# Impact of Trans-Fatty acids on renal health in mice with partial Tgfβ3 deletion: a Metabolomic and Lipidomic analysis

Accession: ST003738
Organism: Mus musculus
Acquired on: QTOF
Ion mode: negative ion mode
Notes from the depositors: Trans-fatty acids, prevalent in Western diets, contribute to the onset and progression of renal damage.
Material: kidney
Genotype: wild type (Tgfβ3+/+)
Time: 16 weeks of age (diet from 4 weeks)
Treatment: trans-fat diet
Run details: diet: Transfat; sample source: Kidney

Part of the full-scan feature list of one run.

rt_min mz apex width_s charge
30.49 147.011 1.7e3 688 -
30.49 740.080 1.7e3 319 -
30.49 607.039 1.4e3 312 -
30.49 303.861 1.1e3 8 -
30.49 334.869 1.1e3 38 -
30.51 236.928 1.2e3 30 -
30.52 72.938 9.9e2 10 -
30.54 116.986 1.3e3 28 -
30.56 299.935 3.3e3 295 -
30.56 219.951 1.7e3 15 -
30.56 118.897 1.1e3 12 -
30.57 295.991 1.8e3 183 -
30.59 118.944 2.1e3 418 -
30.59 276.898 1.5e3 26 -
30.59 330.895 1.3e3 61 -
30.59 312.172 1.0e3 8 -
30.61 56.944 1.2e3 43 -
30.61 311.962 1.1e3 32 -
30.61 157.931 1.1e3 37 -
30.62 355.029 2.9e3 272 -
30.62 552.794 1.4e3 326 -
30.62 457.786 1.2e3 95 -
30.62 291.881 1.1e3 8 -
30.62 365.888 1.0e3 19 -
30.64 465.919 1.3e3 250 -
30.64 371.002 1.1e3 17 -
30.64 205.985 1.0e3 10 -
30.64 378.080 9.7e2 16 -
30.66 232.892 1.2e3 142 -
30.66 523.989 1.2e3 193 -
30.66 953.106 1.1e3 127 -
30.66 686.761 1.0e3 7 -
30.66 122.895 9.9e2 12 -
30.67 534.019 1.3e3 127 -
30.67 255.941 1.3e3 122 -
30.67 494.875 1.2e3 9 -
30.67 267.934 1.2e3 122 -
30.67 582.010 1.1e3 70 -
30.67 233.929 1.1e3 6 -
30.67 412.895 1.0e3 62 -
30.69 255.010 2.1e3 181 -
30.69 444.014 1.4e3 200 -
30.69 84.939 1.1e3 29 -
30.71 201.893 1.3e3 176 -
30.71 302.928 1.0e3 26 -
30.71 195.948 1.0e3 21 -
30.71 289.904 9.9e2 22 -
30.72 278.905 1.0e3 27 -
30.74 166.866 1.4e3 446 -
30.76 98.939 1.6e3 156 -
30.77 353.857 1.9e3 515 -
30.77 191.001 1.4e3 612 -
30.77 418.847 1.2e3 215 -
30.77 158.000 1.0e3 104 -
30.77 173.910 9.8e2 21 -
30.79 656.032 1.4e3 298 -
30.79 293.878 1.4e3 171 -
30.79 494.871 1.2e3 176 -
30.79 466.829 1.2e3 7 -
30.81 144.870 1.7e3 359 -
30.81 489.827 1.3e3 145 -
30.81 233.945 1.2e3 29 -
30.81 305.914 1.1e3 104 -
30.81 157.931 1.1e3 21 -
30.81 874.135 1.0e3 5 -
30.82 188.947 2.0e3 121 -
30.82 544.818 1.0e3 18 -
30.82 344.858 9.7e2 5 -
30.84 392.882 1.2e3 38 -
30.84 726.098 1.2e3 316 -
30.84 233.930 1.0e3 6 -
30.84 116.928 9.9e2 14 -
30.86 225.915 1.5e3 128 -
30.86 326.877 1.3e3 8 -
30.86 591.767 1.2e3 128 -
30.86 352.924 1.1e3 37 -
30.86 610.807 1.0e3 11 -
30.86 445.833 1.0e3 15 -
30.87 453.788 2.1e3 413 -
30.87 91.022 1.1e3 9 -
30.87 200.987 1.1e3 6 -
30.87 121.029 1.0e3 15 -
30.89 118.980 2.5e3 521 -
30.89 522.991 1.1e3 26 -
30.89 536.812 1.1e3 56 -
30.89 226.997 1.1e3 20 -
30.89 128.900 1.1e3 18 -
30.91 293.987 2.5e3 297 -
30.91 180.914 2.2e3 10 -
30.91 700.962 1.1e3 60 -
30.91 458.863 1.0e3 26 -
30.91 258.984 1.0e3 8 -
30.92 290.931 1.3e3 150 -
30.92 291.883 1.2e3 15 -
30.92 297.901 1.1e3 19 -
30.94 219.951 1.9e3 10 -
30.94 301.932 1.6e3 294 -
30.96 480.880 1.5e3 372 -
30.96 622.769 1.1e3 23 -
30.97 248.883 1.9e3 211 -
30.97 408.847 1.1e3 8 -
30.97 184.921 1.0e3 34 -
30.99 413.001 1.4e3 298 -
30.99 239.947 1.2e3 95 -
30.99 755.077 9.9e2 26 -
31.01 447.973 2.8e3 280 -
31.01 804.069 1.7e3 307 -
31.01 376.949 1.5e3 187 -
31.01 233.944 1.3e3 23 -
31.01 223.948 1.1e3 9 -
31.04 164.837 1.2e3 84 -
31.04 670.777 1.1e3 87 -
31.04 310.862 1.0e3 8 -
31.04 756.741 9.9e2 25 -
31.06 305.863 2.4e3 330 -
31.06 598.007 1.0e3 49 -
31.07 339.988 2.5e3 281 -
31.07 143.937 2.2e3 664 -
31.07 278.908 1.2e3 19 -
31.07 325.904 1.2e3 52 -
31.07 686.758 1.1e3 51 -
31.07 430.021 9.8e2 14 -
31.09 174.907 1.1e3 57 -
31.09 470.838 1.1e3 19 -
31.09 334.865 1.1e3 11 -
31.09 56.964 1.0e3 16 -
31.09 219.873 1.0e3 16 -
31.11 172.867 2.8e3 712 -
31.11 329.030 2.3e3 235 -
31.11 451.969 1.6e3 276 -
31.11 1047.937 1.5e3 937 -
31.11 229.917 1.1e3 13 -
31.11 393.895 1.1e3 77 -
31.12 260.863 1.1e3 40 -
31.12 741.081 1.0e3 28 -
31.14 730.050 1.7e3 300 -
31.14 326.877 1.6e3 25 -
31.14 181.992 1.4e3 154 -
31.14 367.901 1.2e3 183 -
31.14 377.948 1.1e3 62 -
31.14 195.947 1.1e3 38 -
31.14 950.944 9.9e2 9 -
31.14 221.025 9.8e2 12 -
31.16 468.830 1.9e3 471 -
31.16 296.991 1.3e3 197 -
31.16 1065.992 1.2e3 317 -
31.16 328.844 1.0e3 36 -
31.17 754.076 1.4e3 416 -
31.17 788.944 1.1e3 11 -
31.19 521.775 2.1e3 491 -
31.19 152.898 1.8e3 311 -
31.19 480.814 1.3e3 305 -
31.19 148.955 1.1e3 10 -
31.21 131.996 1.4e3 203 -
31.21 236.928 1.4e3 9 -
31.21 137.873 1.3e3 74 -
31.21 330.896 1.1e3 45 -
31.21 484.819 9.8e2 24 -
31.22 236.947 1.4e3 14 -
31.22 732.048 1.3e3 292 -
31.24 370.003 2.8e3 292 1
31.24 350.860 2.1e3 202 -
31.24 119.932 1.4e3 146 -
31.24 250.983 1.4e3 125 -
31.24 384.863 1.1e3 63 -
31.24 121.029 1.0e3 8 -
31.26 84.939 1.1e3 9 -
31.27 889.117 1.2e3 181 -
31.29 218.984 1.3e3 459 -
31.29 255.942 1.1e3 11 -
31.29 337.205 9.7e2 53 -
31.31 96.939 1.2e3 57 -
31.31 341.109 1.0e3 41 -
31.32 426.890 1.3e3 13 -
31.32 233.940 1.2e3 7 -
31.32 118.897 1.0e3 60 -
31.32 741.081 1.0e3 35 -
31.34 216.871 1.4e3 262 -
31.34 311.961 1.2e3 33 -
31.34 816.096 1.1e3 8 -
31.34 556.816 1.0e3 5 -
31.36 166.994 2.7e3 270 -
31.36 171.875 1.7e3 709 -
31.36 292.889 1.0e3 7 -
31.37 750.959 9.6e2 22 -
31.39 150.962 2.0e3 488 -
31.39 236.943 1.2e3 7 -
31.39 200.987 1.1e3 15 -
31.41 231.990 1.8e3 214 -
31.41 89.918 9.7e2 24 -
31.42 339.874 1.9e3 229 -
31.42 194.897 1.5e3 561 -
31.42 392.884 1.3e3 15 -
31.42 828.094 1.2e3 68 -
31.42 297.901 1.2e3 40 -
31.42 184.921 1.0e3 17 -
31.44 141.888 1.1e3 69 -
31.44 953.106 1.0e3 72 -
31.44 412.894 1.0e3 16 -
31.46 276.897 1.6e3 72 -
